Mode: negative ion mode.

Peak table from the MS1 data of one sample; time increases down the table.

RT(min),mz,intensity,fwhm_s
16.20,424.367,1.7e1,7
16.21,1030.545,8.2e1,16
16.21,697.499,6.0e1,4
16.21,433.332,2.2e1,4
16.21,709.562,1.6e1,4
16.21,155.871,1.5e1,8
16.22,627.437,6.4e1,12
16.22,999.576,5.3e1,7
16.22,1002.579,5.3e1,9
16.22,1000.549,5.1e1,13
16.22,1858.275,3.6e1,19
16.23,1064.516,7.4e1,29
16.23,1065.533,4.7e1,3
16.23,628.449,3.9e1,6
16.23,944.679,3.7e1,8
16.23,1805.355,3.5e1,26
16.23,997.581,3.2e1,14
16.23,123.905,3.0e1,5
16.23,701.513,2.5e1,6
16.23,234.813,1.6e1,4
16.23,114.936,1.6e1,5
16.24,832.625,5.6e1,15
16.24,698.508,4.4e1,4
16.24,918.680,4.2e1,6
16.24,492.107,3.7e1,9
16.24,773.576,1.9e1,5
16.24,509.327,5.7e1,6
16.24,935.670,3.1e1,3
16.24,871.659,3.0e1,4
16.24,1035.710,2.3e1,6
16.25,1001.582,6.8e1,17
16.25,628.438,3.9e1,6
16.25,847.642,3.6e1,3
16.25,671.513,3.0e1,3
16.25,395.262,2.7e1,7
16.26,123.900,4.3e1,4
16.26,321.220,2.2e1,6
16.26,203.835,1.5e1,4
16.26,158.850,1.1e1,6
16.27,993.557,4.8e1,6
16.27,144.923,3.3e1,14
16.27,1804.344,3.1e1,6
16.27,1024.540,2.9e1,6
16.27,1043.583,1.9e1,4
16.27,1307.921,1.6e1,5
16.27,848.347,1.1e1,5
16.28,993.579,5.6e1,8
16.28,943.694,4.2e1,6
16.28,136.862,2.8e1,3
16.28,1035.577,2.6e1,4
16.28,1806.359,2.5e1,6
16.28,914.678,2.4e1,4
16.28,170.834,2.2e1,6
16.29,123.903,3.8e1,4
16.29,817.599,2.7e1,5
16.29,941.654,2.4e1,3
16.29,454.340,2.0e1,4
16.29,981.635,1.8e1,4
16.29,884.656,1.7e1,3
16.29,219.845,8.2e1,38
16.29,991.565,6.6e1,15
16.29,485.284,4.4e1,5
16.29,959.609,3.3e1,4
16.29,956.612,3.2e1,3
16.29,293.178,3.2e1,15
16.29,871.646,3.1e1,5
16.29,919.685,2.4e1,7
16.29,1829.284,1.6e1,3
16.29,755.499,1.4e1,6
16.30,998.562,5.8e1,13
16.30,943.679,5.3e1,6
16.30,667.510,3.0e1,6
16.30,966.610,2.0e1,4
16.30,493.101,1.1e1,6
16.31,1064.517,6.4e1,10
16.31,655.492,6.0e1,5
16.31,955.592,4.6e1,8
16.31,944.694,3.8e1,6
16.31,509.341,3.7e1,7
16.31,101.931,3.0e1,15
16.32,714.480,6.8e1,12
16.32,453.330,6.2e1,12
16.32,437.334,3.6e1,2
16.32,113.927,3.5e1,8
16.32,125.872,2.0e1,6
16.33,451.332,8.8e1,10
16.33,932.665,5.0e1,7
16.33,496.349,4.4e1,4
16.33,125.900,3.5e1,13
16.33,954.579,3.0e1,7
16.33,860.641,2.7e1,3
16.33,349.231,2.4e1,4
16.33,714.191,1.3e1,5
16.34,117.921,4.7e1,8
16.34,949.654,2.1e1,5
16.34,168.838,1.8e1,3
16.34,1777.368,1.8e1,7
16.34,713.176,1.7e1,5
16.34,961.587,1.6e1,4
16.34,507.366,1.5e1,6
16.35,670.506,4.3e1,6
16.35,1804.359,2.9e1,4
16.35,1859.260,2.3e1,3
16.35,861.655,1.9e1,3
16.35,767.633,4.1e1,9
16.35,996.584,3.7e1,8
16.35,808.375,3.2e1,4
16.35,984.584,3.2e1,5
16.36,782.614,2.0e1,8
16.37,895.652,2.9e1,10
16.37,869.639,1.7e1,7
16.37,866.573,1.1e1,6
16.38,899.654,5.0e1,12
16.38,999.563,4.8e1,11
16.38,466.338,4.2e1,13
16.38,223.800,3.5e1,6
16.38,965.609,3.2e1,7
16.38,201.838,2.4e1,4
16.39,263.164,8.9e1,57
16.39,714.491,6.2e1,7
16.39,1062.522,4.5e1,6
16.39,438.336,2.1e1,5
16.39,741.468,2.0e1,4
16.39,496.098,1.6e1,5
16.40,896.662,2.3e1,9
16.40,172.830,1.8e1,7
16.40,943.683,5.3e1,5
16.40,877.665,3.4e1,4
16.40,657.431,3.1e1,5
16.41,933.654,8.9e1,9
16.41,1031.552,4.3e1,13
16.41,200.859,4.1e1,4
16.41,1065.531,3.6e1,5
16.41,925.663,3.5e1,5
16.41,765.599,3.5e1,6
16.41,919.669,3.3e1,6
16.41,973.657,2.3e1,5
16.41,125.927,1.2e1,3
16.42,164.836,5.7e1,40
16.42,671.519,4.3e1,5
16.42,709.561,2.9e1,5
16.42,1070.579,1.8e1,3
16.43,992.556,3.9e1,7
16.43,249.152,1.8e1,5
16.44,889.658,6.4e1,9
16.44,932.681,5.7e1,5
16.44,468.330,2.9e1,4
16.44,1003.568,2.6e1,6
16.44,1859.263,2.4e1,9
16.44,995.556,2.1e1,4
16.44,199.851,2.1e1,9
16.44,809.364,1.8e1,7
16.44,926.676,1.6e1,6
16.45,943.667,6.1e1,5
16.45,125.903,2.9e1,3
16.45,997.600,2.6e1,4
16.45,960.605,2.1e1,5
16.46,700.506,3.3e1,9
16.46,876.683,9.0e1,21
16.46,549.461,4.0e1,9
16.46,945.683,3.3e1,4
16.46,808.379,2.9e1,3
16.46,135.891,2.1e1,6
16.47,485.287,5.3e1,12
16.47,1064.526,4.8e1,7
16.47,956.609,2.9e1,4
16.47,492.114,2.9e1,10
16.47,805.627,2.8e1,5
16.47,1066.499,2.8e1,7
16.47,667.526,2.4e1,3
16.47,810.380,2.2e1,4
16.47,829.600,2.1e1,8
16.47,912.651,1.4e1,3
16.48,437.325,3.9e1,7
16.48,861.621,3.7e1,3
16.48,113.928,2.6e1,6
16.48,825.587,1.9e1,3
16.48,1049.734,1.7e1,5
16.49,923.652,8.8e1,7
16.49,943.685,5.6e1,5
16.49,859.640,5.3e1,11
16.49,1062.507,4.1e1,5
16.49,816.592,2.8e1,3
16.49,974.582,2.7e1,6
16.49,153.870,2.7e1,19
16.49,796.615,2.4e1,6
16.49,1025.562,2.3e1,4
16.49,264.172,1.7e1,3
16.49,857.587,1.6e1,7
16.50,832.633,4.7e1,6
16.50,955.596,4.3e1,6
16.50,113.924,3.6e1,19
16.50,687.495,2.9e1,5
16.50,201.800,2.5e1,2
16.51,221.843,5.7e1,12
16.51,999.570,5.3e1,9
16.51,223.800,3.3e1,7
16.51,935.673,3.1e1,5
16.51,996.580,2.5e1,3
16.51,655.510,6.1e1,8
16.51,125.899,4.4e1,10
16.51,123.903,4.3e1,27
16.51,1035.705,3.4e1,4
16.51,949.635,2.6e1,4
16.52,613.462,9.4e1,7
16.52,120.996,2.7e1,3
16.52,550.460,1.4e1,4
16.53,713.478,8.5e1,4
16.53,524.343,7.9e1,5
16.53,767.619,4.4e1,7
16.53,765.610,4.4e1,7
16.53,907.674,2.8e1,6
16.53,823.609,2.3e1,3
16.53,1009.716,2.3e1,5
16.53,172.834,1.9e1,3
16.54,936.669,1.8e1,5
16.55,494.098,2.9e1,7
16.55,862.623,2.7e1,4
16.55,201.805,2.7e1,3
16.55,809.612,2.2e1,5
16.55,707.532,2.0e1,5
16.55,673.514,2.0e1,8
16.55,975.607,1.6e1,5
16.55,118.900,1.4e1,5
16.56,991.576,4.2e1,3
16.56,979.704,3.4e1,12
16.56,773.590,2.9e1,5
16.56,941.646,2.6e1,5
16.56,766.622,2.4e1,11
16.56,225.792,2.3e1,4
16.56,135.897,2.2e1,5
16.56,1006.674,1.9e1,10
16.57,697.495,9.1e1,4
16.57,325.186,4.3e1,16
16.57,935.654,4.2e1,5
16.57,877.667,4.1e1,5
16.57,951.653,2.7e1,7
16.57,293.174,2.4e1,2
16.57,339.193,2.0e1,5
16.57,899.656,5.2e1,4
16.57,906.667,4.7e1,5
16.57,136.863,4.5e1,24
16.57,913.650,4.5e1,11
16.57,891.674,2.4e1,3
16.57,1062.521,2.1e1,5
16.57,867.586,2.0e1,4
16.58,831.622,8.3e1,16
16.58,136.891,6.3e1,25
16.58,767.628,5.1e1,3
16.58,921.637,5.0e1,3
16.58,872.666,4.5e1,4
16.58,973.639,3.1e1,5
16.58,893.640,2.1e1,7
16.58,507.344,1.8e1,4
16.59,1028.535,7.8e1,7
16.59,496.321,5.9e1,3
16.59,1035.696,4.3e1,4
16.59,953.649,2.9e1,7
16.59,423.313,2.3e1,6
16.59,728.517,2.1e1,3
16.60,712.517,3.4e1,3
16.60,946.676,3.3e1,13
16.60,682.509,2.6e1,2
16.61,945.684,5.2e1,6
16.61,117.923,3.4e1,5
16.61,803.583,3.2e1,5
16.61,883.637,2.5e1,6
16.61,830.612,2.4e1,7
16.61,825.614,2.3e1,5
16.62,817.606,7.4e1,15
16.62,940.662,2.3e1,5
16.62,321.216,1.8e1,3
16.62,670.515,7.5e1,21
16.62,795.594,4.6e1,4
16.62,897.651,3.8e1,6
16.62,927.657,3.1e1,4
16.62,908.628,1.7e1,4
16.63,466.333,4.5e1,5
16.63,775.574,2.7e1,5
16.64,913.664,4.9e1,7
16.64,485.295,3.8e1,6
16.64,727.517,3.8e1,4
16.64,914.655,3.6e1,6
16.64,482.336,3.2e1,6
16.64,963.595,2.9e1,7
16.64,783.592,2.3e1,4
16.64,798.612,2.1e1,4
16.64,713.163,1.9e1,3
16.65,349.243,4.6e1,3
16.65,1023.725,3.8e1,3
16.65,926.639,3.0e1,7
16.65,1037.713,2.7e1,10
16.65,528.448,2.3e1,7
16.65,492.108,1.8e1,7
16.66,773.571,5.3e1,6
16.66,725.554,3.8e1,5
16.66,1008.709,3.8e1,6
16.66,135.893,3.1e1,5
16.66,117.926,2.8e1,5
16.67,613.449,5.9e1,8
16.67,479.322,3.9e1,5
16.67,753.585,3.7e1,6
16.67,895.655,3.3e1,5
16.67,893.647,2.7e1,3
16.67,721.538,2.6e1,3
16.67,1014.582,2.5e1,8
16.67,564.461,2.3e1,4
16.67,277.141,2.2e1,3
16.67,595.472,1.9e1,4
16.68,670.508,8.1e1,8
16.68,686.499,5.4e1,6
16.68,563.447,5.1e1,6
16.68,768.617,4.3e1,4
16.68,406.271,3.0e1,5
16.68,869.628,2.9e1,10
16.68,941.664,2.7e1,5
16.68,954.622,2.0e1,3
16.68,438.346,1.9e1,7
16.68,872.656,7.4e1,19
16.68,861.646,6.0e1,5
16.68,795.609,3.9e1,4
16.68,946.702,3.4e1,4
16.68,325.181,3.1e1,6
16.68,1030.558,2.4e1,4
16.68,565.433,2.1e1,6
16.69,711.518,7.1e1,11
16.69,714.497,6.0e1,5
16.69,437.333,5.9e1,11
16.69,695.510,4.3e1,2
16.69,939.656,3.9e1,5
16.69,843.582,3.5e1,4
16.69,827.593,3.4e1,4
16.69,796.605,3.3e1,9
16.69,687.523,3.3e1,4
16.69,653.495,2.6e1,5
16.69,848.613,2.5e1,8
16.70,693.525,5.9e1,6
16.70,574.445,5.2e1,5
16.70,1028.527,5.0e1,7
16.70,914.683,3.8e1,5
16.71,715.515,4.4e1,6
16.71,293.176,3.4e1,5
16.71,720.546,3.4e1,4
16.72,943.679,7.8e1,16
16.72,847.620,5.3e1,29
16.72,117.921,3.3e1,3
16.72,164.839,3.2e1,5
16.72,884.666,2.6e1,8
16.72,1009.699,2.5e1,5
16.73,481.333,8.8e1,10
16.73,509.331,8.6e1,3
16.73,1023.707,5.0e1,4
16.73,719.559,4.4e1,8
16.73,325.186,4.1e1,4
16.73,712.534,4.0e1,5
16.73,830.621,3.0e1,3
16.73,953.658,2.9e1,5
16.73,200.858,2.8e1,5
16.73,967.661,2.2e1,5
16.73,798.602,2.0e1,5
16.73,768.630,5.3e1,14
16.73,935.670,4.3e1,7
16.73,957.681,3.2e1,6
16.73,802.598,3.0e1,11
16.74,831.619,9.2e1,7
16.74,876.669,8.7e1,5
16.74,423.326,5.5e1,7
16.74,694.531,5.0e1,5
16.74,1008.722,4.4e1,8
16.74,523.353,3.7e1,5
16.74,1027.545,3.3e1,8
16.74,788.551,2.1e1,4
16.75,914.626,7.2e1,2
16.75,803.570,3.8e1,4
16.75,667.514,3.4e1,4
16.76,890.660,7.2e1,12
16.76,654.516,2.1e1,5
16.77,714.507,7.4e1,9
16.77,541.421,5.1e1,8
16.77,922.644,5.1e1,6
16.77,753.618,3.9e1,6
16.77,936.684,2.2e1,6
16.77,762.607,2.2e1,8
16.78,452.332,8.0e1,3
16.78,736.548,3.0e1,9
16.78,661.524,2.5e1,7
16.78,118.900,1.6e1,5
16.79,406.266,3.3e1,15
16.79,1026.532,3.2e1,6
16.79,577.456,2.7e1,3
16.79,1013.534,2.3e1,3
16.79,219.842,2.3e1,4
16.79,485.286,4.3e1,7
16.79,673.501,4.0e1,4
16.79,221.845,2.2e1,5
16.79,834.632,2.2e1,5
16.80,195.811,7.9e1,4
16.80,937.655,3.5e1,13
16.80,848.592,3.0e1,6
16.80,870.644,2.0e1,5
